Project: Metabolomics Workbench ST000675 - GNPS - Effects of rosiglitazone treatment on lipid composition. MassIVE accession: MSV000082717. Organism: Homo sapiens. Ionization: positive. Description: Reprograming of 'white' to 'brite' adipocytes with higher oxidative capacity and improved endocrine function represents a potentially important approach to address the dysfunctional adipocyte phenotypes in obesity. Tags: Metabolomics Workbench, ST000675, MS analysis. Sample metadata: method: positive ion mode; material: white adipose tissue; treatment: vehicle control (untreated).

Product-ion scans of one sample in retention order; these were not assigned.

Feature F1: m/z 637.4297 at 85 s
{"mz": [89.0595,133.0827,177.1096,221.1323,309.2784,517.3530,593.1597,611.4047,619.9139,628.9271], "intensity": [12,11,5,6,42,6,12,41,100,6]}

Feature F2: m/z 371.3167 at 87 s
{"mz": [59.0649,143.0805,157.0973,158.1036,159.0196,311.0761,311.1956,326.1390,326.2728,355.0703], "intensity": [73,31,62,50,18,17,100,9,34,18]}

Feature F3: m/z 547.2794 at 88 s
{"mz": [59.0585,59.0658,59.0759,119.0825,383.1479,408.8676,530.3770,547.2790], "intensity": [4,8,3,18,4,15,32,100]}

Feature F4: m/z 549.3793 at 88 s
{"mz": [111.0508,131.0684,133.0934,177.1128,247.2508,265.2550,309.2746,341.1165,341.1358,383.1382,385.1728,391.2252,427.0681,429.1281,445.1809,489.1566,504.2137,523.3513,531.8574,531.8755,540.8792,549.3740], "intensity": [3,3,6,6,4,6,28,7,26,3,4,3,6,10,5,3,3,34,32,33,5,100]}

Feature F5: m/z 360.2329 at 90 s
{"mz": [77.0452,85.0242,88.1139,105.0364,117.0722,128.9564,163.0753,214.9501,217.0226,230.0548,253.9208,325.2829,342.0209,343.1020,343.1552,343.2789,360.2321], "intensity": [4,2,4,22,2,4,80,19,3,2,4,11,4,28,15,16,100]}

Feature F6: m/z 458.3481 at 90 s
{"mz": [119.0835,121.0607,133.0832,133.0904,147.0746,165.0968,209.1187,247.2152,271.1512,315.1778,398.2323,441.2301,441.2612,441.3230,441.3531,458.3466], "intensity": [6,4,4,3,3,2,11,5,2,44,3,17,1,67,1,100]}

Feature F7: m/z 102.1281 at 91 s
{"mz": [58.0678,60.0479,60.0846,74.0986,102.1296], "intensity": [6,100,17,8,97]}

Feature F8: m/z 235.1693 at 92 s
{"mz": [98.9804,179.1075,216.9458,218.1178,235.1658], "intensity": [4,11,3,9,100]}

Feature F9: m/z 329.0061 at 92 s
{"mz": [98.9849,174.9908,176.9955,251.0057,252.9964,329.0068], "intensity": [79,29,7,4,9,100]}

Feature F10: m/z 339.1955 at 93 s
{"mz": [98.9724,133.0631,158.9942,189.1267,219.0181,219.0557,256.9689,339.1947], "intensity": [4,56,13,100,7,6,10,23]}

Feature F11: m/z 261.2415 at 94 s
{"mz": [85.0992,88.1135,98.9763,99.9798,138.9669,139.0040,140.0013,140.9965,141.0394,158.9977,159.0311,159.9979,160.0392,201.0699,220.0681,243.1757,244.1473], "intensity": [6,12,100,51,8,15,19,23,8,36,40,30,32,14,19,10,20]}

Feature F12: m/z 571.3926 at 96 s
{"mz": [111.0421,283.2661,309.2755,309.2892,451.1790,527.1269,545.3636,553.8738,554.3589,562.8900,571.3909], "intensity": [7,32,22,28,36,8,8,67,24,97,100]}

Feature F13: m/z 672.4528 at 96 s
{"mz": [133.0858,309.2718,655.3143,655.4352,663.9301,672.4532], "intensity": [12,14,35,10,63,100]}

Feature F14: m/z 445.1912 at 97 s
{"mz": [147.0219,223.0425,236.9333,257.0283,389.1250,427.3139,445.1920], "intensity": [5,6,5,6,17,5,100]}

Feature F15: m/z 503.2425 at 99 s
{"mz": [59.0626,105.0744,119.0786,119.0888,320.8019,380.9504,445.1897,460.2419], "intensity": [100,64,12,47,31,85,18,74]}

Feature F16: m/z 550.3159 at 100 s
{"mz": [119.0863,133.0643,184.0760,237.1551,237.1649,279.1262,309.1301,532.3601,533.2977,550.3109], "intensity": [33,12,29,9,14,3,28,5,100,16]}

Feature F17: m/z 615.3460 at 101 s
{"mz": [59.0605,59.0666,615.3546], "intensity": [6,2,100]}

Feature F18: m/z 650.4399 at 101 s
{"mz": [87.0506,89.0617,95.0511,133.0794,175.0975,177.1091,309.2831,633.4099,641.9272,650.4454], "intensity": [1,7,5,5,2,6,38,29,70,100]}

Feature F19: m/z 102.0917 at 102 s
{"mz": [58.0690,60.0484,60.0848,72.0810,74.1002,102.0943], "intensity": [7,98,14,2,6,100]}

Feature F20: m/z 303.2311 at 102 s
{"mz": [121.0133,138.9695,149.1320,199.0188,303.2354], "intensity": [5,22,11,9,100]}

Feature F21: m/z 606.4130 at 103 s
{"mz": [133.0837,309.2712,309.2852,562.2159,589.3788,589.4013,597.9003,606.4147], "intensity": [7,14,10,5,28,9,76,100]}

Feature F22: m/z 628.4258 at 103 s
{"mz": [89.0605,309.2798,507.2245,611.3953,619.9076,619.9366,628.4198], "intensity": [3,19,10,29,75,12,100]}

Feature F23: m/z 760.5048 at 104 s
{"mz": [133.0857,137.0568,282.0580,309.2822,371.2288,743.4863,751.9660,751.9887,752.0155,760.5016], "intensity": [7,2,2,55,4,21,11,24,9,100]}

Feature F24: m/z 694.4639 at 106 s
{"mz": [89.0614,184.0701,309.2687,309.2848,579.5388,588.2992,634.1591,677.4437,685.9380,685.9575,685.9993,694.4686], "intensity": [3,4,12,30,100,9,21,15,16,5,5,82]}

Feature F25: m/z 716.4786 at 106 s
{"mz": [89.0574,177.1105,309.2766,309.2859,507.1758,699.4632,707.9659,716.4840], "intensity": [8,4,16,16,13,19,19,100]}

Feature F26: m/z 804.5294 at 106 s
{"mz": [133.0803,309.2810,331.1817,547.3339,796.0038,796.0339,804.5391], "intensity": [7,21,5,2,27,14,100]}

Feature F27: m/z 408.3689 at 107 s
{"mz": [149.0234,167.0448,195.1115,221.1779,251.0448,319.1990,325.1429,326.2254,343.0135,363.1828,363.3140,391.2863,408.3697], "intensity": [75,21,11,6,100,43,22,22,7,23,61,40,79]}

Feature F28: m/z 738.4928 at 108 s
{"mz": [89.0672,309.2818,721.4830,729.9797,738.4899], "intensity": [3,25,5,47,100]}

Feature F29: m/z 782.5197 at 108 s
{"mz": [89.0612,133.0881,177.1117,199.1003,239.1599,283.1822,287.1422,309.2812,697.4000,697.4168,720.1567,720.2306,722.3116,738.3957,746.2697,765.4778,765.5044,773.9891,774.0378,782.5168], "intensity": [1,3,3,2,1,1,2,26,6,3,3,3,8,13,1,1,3,11,6,100]}

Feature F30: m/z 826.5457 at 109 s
{"mz": [133.0889,283.1715,287.1455,309.2763,371.2350,809.5255,818.0046,818.0391,826.5400], "intensity": [2,2,5,23,1,3,5,18,100]}

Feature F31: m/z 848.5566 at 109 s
{"mz": [177.1128,283.1775,309.2845,419.2273,533.3480,804.2975,804.4076,848.5510], "intensity": [5,2,35,3,6,14,17,100]}

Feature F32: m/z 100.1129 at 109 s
{"mz": [55.0579,58.0673,59.0650,83.0886,100.1161], "intensity": [100,5,5,68,69]}

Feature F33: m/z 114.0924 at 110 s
{"mz": [55.0187,69.0747,79.0561,96.0789,114.0909], "intensity": [3,8,10,10,100]}

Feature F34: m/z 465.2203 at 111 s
{"mz": [119.0842,197.0686,213.0534,220.1198,220.1307,223.1406,235.1490,237.1626,313.1340,331.1352,331.1475], "intensity": [31,15,6,6,31,4,100,8,19,37,7]}

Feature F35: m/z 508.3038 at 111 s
{"mz": [247.2419,367.2856,491.2841,508.2987], "intensity": [3,100,19,63]}

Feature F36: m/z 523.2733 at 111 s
{"mz": [59.0688,359.1802], "intensity": [10,100]}

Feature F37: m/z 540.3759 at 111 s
{"mz": [89.0619,309.2833,523.3430,531.8659,540.3778], "intensity": [14,45,100,84,99]}

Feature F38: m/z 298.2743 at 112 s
{"mz": [59.0627,84.0819,102.1214,196.9148,197.1288,256.9630,263.2259,281.1389,282.0544,298.2712], "intensity": [14,4,5,6,19,14,7,8,30,100]}

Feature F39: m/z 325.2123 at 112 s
{"mz": [105.0691,184.0773,192.0855,192.0992,233.1060,280.0886,308.2487,325.2126], "intensity": [1,6,4,8,2,7,7,100]}

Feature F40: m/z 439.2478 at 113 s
{"mz": [107.0838,159.1200,319.1928,319.2088,320.1970,379.2222,439.2480], "intensity": [3,17,100,34,18,20,92]}

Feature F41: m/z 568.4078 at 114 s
{"mz": [104.1070,184.0731,492.3438,510.3564,568.4131], "intensity": [2,12,6,100,11]}

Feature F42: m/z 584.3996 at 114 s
{"mz": [89.0625,104.1085,133.0880,309.2692,309.2880,567.3582,575.8870,584.4013], "intensity": [3,23,10,11,31,28,64,100]}

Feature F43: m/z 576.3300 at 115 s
{"mz": [59.0587,119.0857,133.0642,235.1549,253.1676,263.1291,309.2747,397.1970,397.2125,411.1772,411.2018,531.2774,576.3344], "intensity": [2,25,5,2,2,13,2,6,2,3,2,68,100]}

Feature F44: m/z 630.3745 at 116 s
{"mz": [100.1159,104.1110,119.0855,203.0133,206.0633,262.0750,263.1295,304.0178,397.1990,411.1711,467.1967,473.2473,473.2680,527.2099,531.2482,531.2791,532.3433,548.2991,548.3320,570.2886,621.4211,630.3770], "intensity": [6,3,20,2,4,11,8,3,7,11,7,2,10,39,11,41,53,15,5,6,5,100]}

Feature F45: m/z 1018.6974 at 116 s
{"mz": [309.2806,631.4498,719.4885,763.5120,957.6614,1001.6603,1018.6868], "intensity": [12,3,2,2,2,68,100]}

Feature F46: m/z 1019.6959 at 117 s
{"mz": [184.0728,309.2765,310.2776,331.1675,492.3411,492.3640,510.3540,613.4632,738.4136,896.5800,959.5548,1001.6701,1002.6674,1019.6964], "intensity": [2,3,1,1,1,1,13,1,1,1,1,1,26,100]}

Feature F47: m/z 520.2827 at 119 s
{"mz": [83.0511,171.1161,175.0164,227.0450,257.0603,283.1096,313.1212,447.1932,503.2571,520.2805], "intensity": [2,4,3,4,4,4,25,42,100,13]}

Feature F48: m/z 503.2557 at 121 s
{"mz": [133.0670,151.0310,156.0925,257.0508,283.1125,313.1155,447.1951,503.2520], "intensity": [4,3,3,17,42,14,91,100]}

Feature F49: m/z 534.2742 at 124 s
{"mz": [223.0526,244.9984,321.0307,335.1787,377.0942,433.1555,478.2149,489.2191,534.2756], "intensity": [2,5,6,3,15,100,4,5,52]}

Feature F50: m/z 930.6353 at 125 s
{"mz": [243.1222,309.2797,763.5377,913.6113,930.6385], "intensity": [3,19,2,85,100]}

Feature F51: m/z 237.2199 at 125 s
{"mz": [69.0768,71.9555,98.9766,154.9743,154.9822,159.0000,159.0347,195.1208,219.0554,237.2202], "intensity": [3,4,83,16,16,21,42,26,6,100]}

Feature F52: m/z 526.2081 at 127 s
{"mz": [117.0096,147.1146,271.2059,279.1115,321.0304,335.1823,397.0649,453.1281,479.1556,509.1825,526.2081], "intensity": [2,3,4,6,5,3,9,16,2,100,14]}

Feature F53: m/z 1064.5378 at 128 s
{"mz": [531.2706,576.3307,1064.5247,1064.5421], "intensity": [38,100,13,7]}

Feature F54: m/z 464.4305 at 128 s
{"mz": [88.1151,135.1173,171.1371,292.2966,310.3190,381.2079,423.3364,429.3354,446.2954,447.3256], "intensity": [14,5,100,11,15,4,32,13,40,22]}

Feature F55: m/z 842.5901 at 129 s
{"mz": [133.0846,309.2759,531.2699,554.2542,719.5033,782.3560,825.5600,825.6129,842.5782], "intensity": [4,26,11,3,4,2,100,7,75]}

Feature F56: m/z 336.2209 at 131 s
{"mz": [149.0249,295.1951], "intensity": [3,100]}

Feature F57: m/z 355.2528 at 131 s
{"mz": [295.1955,313.2072], "intensity": [100,5]}

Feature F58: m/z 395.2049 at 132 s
{"mz": [89.0633,122.9741,156.9825,158.9996,167.0397,170.9910,195.1278,209.0838,295.1962,313.1673,335.1863,354.1852,354.2028,378.3263], "intensity": [5,11,16,6,7,22,14,11,9,100,14,80,50,30]}

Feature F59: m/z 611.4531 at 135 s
{"mz": [221.0799,222.0904,281.0567,295.1945,296.1962,355.0648,355.2222,356.0711,491.1292,551.1671,551.3215,551.4346,553.2520], "intensity": [2,2,2,100,2,4,5,11,4,2,2,83,4]}

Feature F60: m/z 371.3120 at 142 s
{"mz": [59.0632,59.0729,129.0586,311.2561], "intensity": [89,23,6,100]}

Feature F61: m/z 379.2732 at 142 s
{"mz": [59.0724,84.0814,133.0616,194.0627,194.0833,213.0865,214.9529,249.0533,256.9639,258.9774,259.0126,280.0859,296.1596,319.1967,321.2136,338.1904], "intensity": [4,2,4,4,13,7,47,8,10,3,10,5,16,6,100,22]}

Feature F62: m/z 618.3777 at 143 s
{"mz": [88.1152,119.0833,336.1687,336.1933,618.3719], "intensity": [29,4,2,9,100]}

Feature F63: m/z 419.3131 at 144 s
{"mz": [85.1036,149.0230,149.0329,157.1060,307.1071,321.2104,336.1897,337.1743,419.3082], "intensity": [3,42,16,7,5,27,16,22,100]}
